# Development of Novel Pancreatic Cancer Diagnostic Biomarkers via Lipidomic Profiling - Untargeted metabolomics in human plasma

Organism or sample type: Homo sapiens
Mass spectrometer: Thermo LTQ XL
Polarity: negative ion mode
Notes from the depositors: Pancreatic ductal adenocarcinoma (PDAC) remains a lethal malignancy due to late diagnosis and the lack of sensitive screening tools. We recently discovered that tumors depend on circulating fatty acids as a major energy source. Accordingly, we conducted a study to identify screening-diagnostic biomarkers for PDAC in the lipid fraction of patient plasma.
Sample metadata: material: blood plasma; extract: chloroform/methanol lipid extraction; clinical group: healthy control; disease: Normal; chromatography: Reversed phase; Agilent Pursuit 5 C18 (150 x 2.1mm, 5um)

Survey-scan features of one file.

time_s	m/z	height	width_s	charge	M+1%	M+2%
17	170.944	5.5e4	10	-	-	-
61	306.918	7.3e4	26	-	-	-
63	160.842	8.7e5	3	-	-	-
63	162.839	8.3e5	3	-	-	-
65	94.925	1.1e6	8	-	-	-
65	152.883	9.7e5	4	-	-	-
65	150.886	9.7e5	4	-	-	-
65	268.800	8.3e5	4	-	-	-
65	92.928	8.1e5	8	-	-	-
65	210.841	5.7e5	4	-	-	-
65	266.803	5.1e5	4	-	-	-
65	270.797	4.9e5	4	-	-	-
65	208.844	4.5e5	4	-	-	-
65	154.880	3.3e5	3	-	-	-
65	212.839	2.8e5	3	-	-	-
65	96.922	1.7e5	3	-	-	-
66	215.032	2.7e6	10	-	-	-
66	217.029	8.7e5	10	-	-	-
67	187.006	1.4e6	7	-	-	-
67	172.991	3.3e5	6	-	-	-
67	160.915	3.4e5	6	-	-	-
67	220.870	2.7e5	6	-	-	-
67	278.828	2.4e5	5	-	-	-
68	179.056	1.4e6	11	-	-	-
68	225.061	1.3e6	10	-	-	-
68	218.873	2.8e5	6	-	-	-
68	209.066	2.4e5	9	-	-	-
68	162.912	2.3e5	4	-	-	-
69	269.087	3.2e5	13	-	-	-
71	228.902	2.9e5	11	-	-	-
72	296.889	1.8e5	6	-	-	-
72	170.944	3.6e5	11	-	-	-
73	112.985	2.9e6	8	-	-	-
73	102.957	1.5e6	12	-	-	-
73	104.954	5.1e5	11	-	-	-
73	238.931	4.4e5	8	-	-	-
73	306.918	2.2e5	5	-	-	-
73	129.055	1.7e5	3	-	-	-
73	180.972	4.8e5	7	-	-	-
75	248.959	4.3e5	6	-	-	-
75	157.011	3.4e5	7	-	-	-
76	89.024	2.8e5	12	-	-	-
78	146.983	2.7e5	6	-	-	-
78	172.991	1.1e5	2	-	-	-
78	218.873	1.3e5	3	-	-	-
81	152.883	2.9e5	19	-	-	-
81	150.886	2.8e5	17	-	-	-
81	268.800	2.1e5	13	-	-	-
81	210.841	1.7e5	17	-	-	-
81	208.844	1.4e5	13	-	-	-
81	266.803	1.4e5	9	-	-	-
81	270.797	1.2e5	11	-	-	-
83	160.842	1.0e6	29	-	-	-
83	162.839	9.2e5	30	-	-	-
83	129.055	5.1e5	5	-	-	-
90	197.807	4.5e5	29	-	-	-
90	195.810	3.4e5	29	-	-	-
90	199.804	2.2e5	29	-	-	-
90	164.836	3.2e5	21	-	-	-
107	420.249	2.9e6	7	1	23	-
107	410.220	2.4e6	11	1	23	30
107	91.004	4.3e5	2	-	-	-
107	374.243	3.8e5	8	-	-	-
107	104.954	2.1e5	72	-	-	-
107	164.854	2.0e5	5	-	-	-
114	219.845	9.3e4	9	-	-	-
115	154.898	6.1e4	6	-	-	-
117	150.886	1.2e5	19	-	-	-
117	152.883	1.1e5	19	-	-	-
117	255.821	9.0e4	9	-	-	-
117	257.818	8.4e4	8	-	-	-
122	164.927	1.3e5	37	-	-	-
125	293.175	2.6e5	8	-	-	-
125	191.107	2.5e5	8	-	-	-
128	228.902	8.2e4	19	-	-	-
136	390.238	2.7e5	8	-	-	-
136	426.215	1.7e5	7	-	-	-
136	212.978	2.5e5	102	-	-	-
136	168.989	1.5e5	122	-	-	-
136	170.944	1.5e5	73	-	-	-
141	317.057	2.3e6	10	1	17	30
141	231.021	1.2e6	10	1	14	32
141	385.044	2.9e5	11	-	-	-
141	375.016	2.7e5	11	-	-	-
141	377.012	1.6e5	11	-	-	-
141	387.041	8.4e4	5	-	-	-
145	94.925	8.1e4	21	-	-	-
151	240.928	4.9e4	31	-	-	-
152	228.902	6.9e4	30	-	-	-
152	232.914	4.6e4	17	-	-	-
152	174.956	1.7e5	96	-	-	-
153	316.947	6.7e4	5	-	-	-
160	265.147	7.1e4	8	-	-	-
163	242.942	9.6e4	41	-	-	-
164	233.154	9.1e4	7	-	-	-
166	296.889	3.6e4	4	-	-	-
171	306.918	8.3e4	40	-	-	-
171	406.233	4.9e4	4	-	-	-
171	232.914	3.5e4	3	-	-	-
172	238.931	1.6e5	45	-	-	-
